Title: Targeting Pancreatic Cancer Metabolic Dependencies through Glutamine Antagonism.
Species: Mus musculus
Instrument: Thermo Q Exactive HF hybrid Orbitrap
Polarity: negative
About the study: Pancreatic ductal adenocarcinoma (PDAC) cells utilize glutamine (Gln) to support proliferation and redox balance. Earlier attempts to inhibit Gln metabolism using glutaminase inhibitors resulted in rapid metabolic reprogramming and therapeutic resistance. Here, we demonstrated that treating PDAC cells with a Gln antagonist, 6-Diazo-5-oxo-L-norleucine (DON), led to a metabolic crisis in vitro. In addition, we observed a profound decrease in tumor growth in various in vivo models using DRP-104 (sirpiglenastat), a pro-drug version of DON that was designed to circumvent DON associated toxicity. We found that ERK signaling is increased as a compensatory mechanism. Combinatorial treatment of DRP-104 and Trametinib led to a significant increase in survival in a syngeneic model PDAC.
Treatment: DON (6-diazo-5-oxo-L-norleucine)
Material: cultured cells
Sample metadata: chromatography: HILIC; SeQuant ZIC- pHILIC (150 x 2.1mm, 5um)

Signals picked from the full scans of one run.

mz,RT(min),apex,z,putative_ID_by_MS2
509.2863,2.64,4.8e5,-,
283.3479,2.64,4.0e5,1,
621.3022,2.64,3.8e5,-,
313.2738,2.64,3.3e5,1,
122.0189,2.64,3.0e5,-,
277.1436,2.64,2.8e5,-,
623.3181,2.64,2.2e5,1,
299.2581,2.64,2.1e5,-,
78.0805,2.64,2.0e5,-,
227.2010,2.67,1.1e7,1,
599.3186,2.67,1.5e6,1,LPI 18:0; C27H53O12P [M-H]-
524.2976,2.67,9.6e5,1,
225.1851,2.67,4.1e5,1,
253.1444,2.67,2.5e5,-,
584.3551,2.67,2.3e5,-,
78.1035,2.67,2.0e5,-,
293.1754,2.71,1.2e7,1,
106.0397,2.71,2.0e6,-,
236.1047,2.71,1.7e6,1,
255.1590,2.71,1.3e6,1,
221.1539,2.71,1.1e6,1,
597.3026,2.71,1.0e6,1,
199.1695,2.71,8.1e5,1,
122.0417,2.71,2.1e5,-,
522.2821,2.74,1.3e6,1,
204.0878,2.76,3.2e6,1,
293.0206,2.76,9.5e5,1,
309.1699,2.76,7.1e5,1,
619.2863,2.76,2.4e5,-,
122.0207,2.76,2.4e5,-,
582.3391,2.79,5.6e5,1,
171.1381,2.82,6.5e5,1,
480.3082,2.82,3.0e5,1,
571.2866,2.82,3.0e5,1,
236.0777,2.84,5.9e5,-,
157.1223,2.87,3.6e6,1,
478.2925,2.87,5.9e5,1,
188.1106,2.87,5.6e5,1,
281.1650,2.87,2.2e5,-,
311.1855,2.89,3.3e5,1,
437.2850,2.89,2.0e5,-,
435.2501,2.91,2.8e5,-,
94.9956,2.91,2.2e5,-,
165.0399,2.93,1.3e6,-,
556.3240,2.93,6.6e5,1,
462.2976,2.93,4.5e5,-,
464.3131,2.93,3.3e5,-,
542.3444,2.93,2.0e5,1,
436.2824,2.96,1.1e6,-,
409.2349,2.96,2.7e5,1,
438.2978,2.96,2.2e5,-,
143.1066,2.98,7.4e5,1,
182.0086,3.02,5.4e5,1,
106.0398,3.05,1.2e6,-,
242.1756,3.08,5.7e5,1,
116.9272,3.08,2.7e5,-,
129.0908,3.15,2.8e5,-,
107.0350,3.23,5.3e5,-,
237.1237,3.27,3.3e5,-,
115.0752,3.29,7.1e5,-,
129.0544,3.29,4.3e5,-,
248.9729,3.31,1.3e6,-,
311.1857,3.31,2.3e5,1,
123.9008,3.36,7.2e5,-,
112.9622,3.38,2.2e5,-,
68.9945,3.40,2.5e6,1,
113.0059,3.40,2.7e5,-,
112.9843,3.43,1.1e7,1,
113.0063,3.54,2.1e5,-,
106.0398,3.56,4.5e5,-,
125.8986,3.60,2.7e5,-,
106.0397,3.67,9.7e5,-,
107.0349,3.67,3.6e5,-,
165.9387,3.74,1.1e6,1,
74.9896,3.74,4.1e5,-,
165.9780,3.79,7.3e7,1,
166.9782,3.79,6.1e5,1,
134.0056,3.79,3.7e5,1,
166.0163,3.83,1.4e6,1,
106.0397,3.86,6.4e5,-,
165.9403,3.88,4.5e5,-,
166.0177,3.94,4.3e5,-,
101.0594,4.03,2.0e5,-,
353.0480,4.07,2.6e5,1,
106.0398,4.12,4.8e5,-,
107.0350,4.12,2.0e5,-,
132.8665,4.23,2.3e5,-,
125.8986,4.25,3.9e5,-,
121.0284,4.44,2.3e5,1,
121.0395,4.47,2.2e6,1,
116.9273,4.47,4.0e5,-,
106.0398,5.34,2.5e5,-,
133.9905,5.36,2.6e5,-,
135.9698,5.36,2.3e5,-,
106.0398,5.60,4.8e5,-,
111.0187,5.62,1.9e6,1,
192.0328,5.70,6.1e5,1,
196.0399,5.70,5.0e5,-,
106.0398,5.74,2.4e5,-,
134.0460,5.84,4.1e6,1,
106.0398,5.94,4.9e5,-,
87.0076,6.07,2.0e5,-,
218.1028,6.25,1.9e6,1,
298.0927,6.40,5.7e5,1,
119.9935,6.45,2.7e6,1,
190.0712,6.58,4.4e5,-,
170.0198,6.60,2.0e5,-,
243.0617,6.70,7.5e6,1,
82.9529,6.70,2.9e6,-,
84.9500,6.70,1.0e6,-,
110.9979,6.70,2.4e5,1,
327.0231,6.72,1.0e6,1,
487.1304,6.72,5.5e5,1,
111.0399,6.72,2.6e5,1,
265.0434,6.72,2.0e5,1,
111.0187,6.75,1.1e7,1,
128.0089,6.81,3.5e6,-,
279.0384,6.81,6.8e5,1,
408.1403,6.81,6.0e5,1,
306.0569,6.81,3.1e5,-,
164.0707,6.83,4.0e6,1,
418.1674,6.83,5.3e5,1,
372.0787,6.83,3.9e5,1,
174.0979,6.86,3.5e6,-,
139.0058,6.93,2.8e5,-,
379.0994,6.93,2.1e5,1,
92.0241,6.97,2.4e5,-,
135.0300,6.99,7.7e6,1,
160.0605,7.01,2.4e5,1,
157.0121,7.03,3.0e5,-,
91.0388,7.16,1.0e6,1,
71.0126,7.16,2.7e5,-,
89.0383,7.18,4.4e5,-,
89.0232,7.22,1.7e7,1,
89.0384,7.27,4.6e5,1,
166.0533,7.29,4.1e6,-,
89.0387,7.35,2.7e5,-,
130.0861,7.41,7.1e6,1,
170.9959,7.43,3.4e5,1,
172.9570,7.45,4.0e5,-,
357.0883,7.50,5.0e5,1,
289.0547,7.56,2.1e5,-,
134.0478,7.64,3.3e5,-,
267.1512,7.67,3.8e5,1,
128.0599,7.67,3.4e5,1,
128.0341,7.70,1.5e7,1,
135.0300,7.70,4.6e6,1,
267.0731,7.72,2.4e7,1,
330.0686,7.74,1.5e6,1,
128.0076,7.74,3.0e5,-,
128.0611,7.74,2.0e5,-,
134.0478,7.76,3.4e5,-,
273.0753,7.79,2.5e5,-,
137.1033,7.83,4.2e6,-,
146.9648,7.83,1.7e6,-,
131.0894,7.85,2.9e5,1,
296.0727,7.87,3.0e5,1,
148.0426,8.12,1.1e6,1,
154.0565,8.15,2.3e6,-,
203.0818,8.15,8.7e5,1,
126.0185,8.15,6.9e5,1,
144.0291,8.17,6.1e5,1,
146.0448,8.23,3.1e6,1,
259.1294,8.25,3.4e5,1,
126.9038,8.34,3.2e5,-,
155.0451,8.47,3.9e5,-,
151.0251,8.64,4.6e6,1,
171.0653,8.64,1.7e6,1,
127.0752,8.64,5.0e5,1,
243.0617,8.64,4.5e5,1,
150.0411,8.73,7.9e5,1,
128.0338,8.75,2.1e5,-,
128.0090,8.84,5.4e6,-,
170.0199,8.84,2.3e5,-,
143.0450,8.89,5.7e6,1,
362.0950,8.89,1.8e6,1,
115.0500,8.89,6.3e5,1,
233.0774,8.91,3.7e6,1,
125.0344,8.91,8.5e5,1,
269.0541,8.91,5.1e5,1,
296.0731,8.93,1.6e6,1,
116.0704,9.02,4.7e6,1,
122.0843,9.02,2.7e6,-,
282.0840,9.14,4.8e6,1,
114.0548,9.27,7.5e6,1,
120.0686,9.27,1.8e6,-,
170.9959,9.46,5.2e5,-,
202.0478,9.55,2.7e5,1,
391.1534,9.55,2.2e5,1,
189.0897,9.55,2.2e5,-,
180.0657,9.57,5.4e6,1,
190.0930,9.57,4.7e6,-,
354.0311,9.57,4.3e5,1,
393.1489,9.57,3.8e5,1,
364.0583,9.57,3.7e5,1,
212.0750,9.59,2.2e5,-,
139.0058,9.61,2.7e5,-,
245.1137,9.78,4.2e5,1,
105.9347,9.84,5.2e5,-,
135.0287,9.90,3.1e6,1,
107.9328,10.03,2.2e5,-,
245.0428,10.05,4.3e6,1,
164.0377,10.10,1.1e6,-,
211.0006,10.14,7.9e5,1,
172.9570,10.16,1.9e6,-,
76.9688,10.16,9.8e5,-,
95.9789,10.16,2.0e5,-,
154.9463,10.19,8.9e5,-,
165.0185,10.25,2.1e5,1,
123.9008,10.34,1.3e6,-,
125.8986,10.34,8.9e5,-,
181.0708,10.36,6.2e6,1,
203.0528,10.36,2.5e5,-,
129.0180,10.39,2.5e5,-,
371.1360,10.41,1.0e6,1,
305.0441,10.41,2.3e5,1,
165.0395,10.45,3.6e5,-,
360.0861,10.45,2.9e5,1,
217.0478,10.48,1.2e7,1,
136.8616,10.48,6.8e5,-,
134.8641,10.52,2.4e6,-,
245.0429,10.52,1.9e6,1,
134.8933,10.52,3.3e5,-,
209.0658,10.52,2.6e5,-,
208.9339,10.55,4.9e6,-,
210.9309,10.55,2.1e6,-,
285.0451,10.55,2.1e6,1,
209.9334,10.55,3.4e5,-,
284.0483,10.55,3.1e5,-,
363.0216,10.55,2.1e5,-,
308.0984,10.57,3.9e6,1,
78.9578,10.57,5.9e5,-,
306.0756,10.57,2.9e5,-,
78.9177,10.57,2.8e5,-,
258.9207,10.60,1.2e6,-,
330.9183,10.60,7.4e5,1,
191.0665,10.60,2.5e5,-,
92.9268,10.62,2.3e6,-,
94.9238,10.62,1.7e6,-,
312.9080,10.62,1.4e6,1,
275.0534,10.62,8.8e5,-,
336.8975,10.62,3.5e5,1,
80.9156,10.62,3.4e5,-,
276.9308,10.62,3.3e5,-,
311.9111,10.62,2.2e5,-,
288.9083,10.64,4.7e5,-,
96.9208,10.64,2.6e5,-,
196.0640,10.66,7.0e5,1,
198.9535,10.68,6.9e5,-,
232.9241,10.73,1.9e6,-,
165.9781,10.73,2.9e5,-,
246.0567,10.75,2.0e6,1,
286.9115,10.75,1.4e6,-,
172.9570,10.75,5.3e5,-,
96.9685,10.77,4.6e6,-,
98.9655,10.77,1.4e6,-,
319.0053,10.79,2.0e5,1,
242.0793,10.82,1.0e7,1,
292.0718,10.82,7.0e6,1,
347.0738,10.82,6.0e5,1,
215.0320,10.84,2.6e7,1,
195.0501,10.84,1.8e7,1,
195.0999,10.88,3.2e5,-,
195.0019,10.88,2.4e5,-,
171.0053,10.91,8.0e6,1,
132.8666,10.91,2.4e6,-,
89.0232,10.91,8.9e5,-,
134.8933,10.91,3.6e5,-,
80.9639,10.91,2.9e5,-,
318.0952,10.93,2.1e6,1,
256.0949,10.93,1.6e6,1,
197.0211,10.93,1.3e6,1,
136.8616,10.93,5.0e5,-,
282.2509,10.93,1.9e5,-,
154.0610,10.97,6.5e6,1,
163.0340,10.97,2.4e5,-,
163.0724,10.99,1.2e7,-,
118.0497,10.99,6.8e6,1,
74.0235,10.99,6.3e5,-,
123.0601,11.02,1.0e6,-,
130.0609,11.02,5.0e5,-,
231.0979,11.04,5.4e5,1,
162.0692,11.04,3.1e5,-,
163.0352,11.04,2.3e5,-,
346.0553,11.06,1.8e6,1,
88.0392,11.16,3.6e6,1,
208.9339,11.16,6.2e5,-,
125.8986,11.18,8.5e5,-,
92.0463,11.18,5.4e5,-,
139.9834,11.25,7.0e5,-,
123.9008,11.27,1.4e6,-,
172.9570,11.27,7.2e5,-,
154.9463,11.27,2.2e5,-,
128.0089,11.31,2.0e6,1,
166.0533,11.31,1.8e6,1,
113.0231,11.31,2.1e5,-,
249.0546,11.34,4.7e6,1,
171.0765,11.34,5.3e5,-,
241.0110,11.34,3.3e5,1,
271.0362,11.34,2.6e5,1,
71.0127,11.34,2.1e5,-,
128.0340,11.36,1.6e6,-,
218.0661,11.38,3.4e5,1,
122.0314,11.40,3.8e5,-,
108.0111,11.40,2.4e5,-,
164.9793,11.42,3.1e5,1,
328.0575,11.44,7.0e5,1,
165.0182,11.47,1.8e7,1,
121.0282,11.47,8.0e6,-,
145.0606,11.49,3.5e6,1,
164.9801,11.51,3.3e5,-,
306.0761,11.53,3.3e7,1,
272.0881,11.53,5.3e5,1,
127.0499,11.56,2.0e5,-,
431.0905,11.58,3.8e6,1,
231.0616,11.60,1.4e6,1,
125.8985,11.62,4.0e5,-,
124.0061,11.65,1.5e7,1,
188.0554,11.65,3.1e5,1,
79.9561,11.65,3.0e5,-,
161.0445,11.67,3.7e5,1,
271.0033,11.69,4.1e5,-,
161.0446,11.69,3.9e5,1,
124.0310,11.69,3.5e5,-,
146.0763,11.69,2.2e5,-,
131.0449,11.71,2.8e5,-,
261.0722,11.73,1.0e6,1,
243.0615,11.73,5.5e5,1,
123.9817,11.73,2.0e5,-,
293.0417,11.76,4.1e5,1,
168.0268,11.78,4.6e5,1,
315.0802,11.83,1.2e6,1,
337.0614,11.83,2.3e5,1,
146.0447,11.85,6.8e7,1,
128.0340,11.85,1.1e7,1,
152.0585,11.85,7.3e6,-,
102.0547,11.85,6.3e6,1,
107.0651,11.85,3.6e5,-,
134.0478,11.87,7.4e5,-,
110.9839,11.89,3.7e5,-,
343.0905,11.96,2.5e6,1,
78.9578,11.96,1.2e6,-,
182.0578,12.05,1.0e6,1,
132.0557,12.07,5.1e5,1,
137.0100,12.07,2.7e5,-,
137.0677,12.07,2.3e5,-,
74.0235,12.10,2.1e6,1,
244.0582,12.10,2.9e5,1,
114.0184,12.10,2.0e5,-,
132.0290,12.12,3.2e7,1,
137.0394,12.12,1.5e7,-,
214.0478,12.12,4.1e6,1,
88.0392,12.12,3.4e6,1,
174.0398,12.12,1.9e6,1,
92.0462,12.12,1.4e6,-,
115.0024,12.12,5.8e5,-,
136.0361,12.12,2.6e5,-,
105.9346,12.12,2.4e5,-,
137.0104,12.14,3.2e5,-,
132.0016,12.17,7.1e5,-,
558.0634,12.19,2.1e6,1,
307.1139,12.23,5.5e5,1,
104.0340,12.27,1.5e6,1,
108.0411,12.27,6.5e5,-,
171.0054,12.30,1.8e6,1,
147.0287,12.30,2.0e5,-,
229.0113,12.34,3.2e6,1,
211.0005,12.34,3.1e5,1,
132.8665,12.36,4.7e5,-,
125.8986,12.36,4.4e5,-,
134.8640,12.36,3.4e5,-,
273.0378,12.40,9.9e5,1,
139.0058,12.40,2.1e5,-,
170.9961,12.42,2.9e5,1,
313.0440,12.49,1.7e7,1,
323.0282,12.49,3.2e6,1,
391.0212,12.49,1.7e6,1,
627.0938,12.49,4.9e5,1,
637.0777,12.49,2.3e5,1,
335.0253,12.49,2.1e5,1,
210.0278,12.52,3.0e5,-,
258.0381,12.56,1.9e6,1,
190.0171,12.56,2.8e5,-,
483.0414,12.59,1.1e6,1,
115.0429,12.59,9.9e5,1,
493.0250,12.59,2.1e5,1,
112.0391,12.61,1.3e6,1,
426.0214,12.61,7.7e5,1,
78.9579,12.63,2.8e6,-,
360.0152,12.65,4.4e5,1,
364.0221,12.65,2.8e5,1,
96.9684,12.70,8.7e6,-,
338.9883,12.70,6.9e6,1,
168.9898,12.70,5.6e6,1,
78.9579,12.70,3.2e6,-,
398.9548,12.70,9.8e5,1,
117.0181,12.70,7.9e5,1,
380.9440,12.70,5.7e5,1,
246.9676,12.72,1.7e6,1,
228.9570,12.72,1.1e6,1,
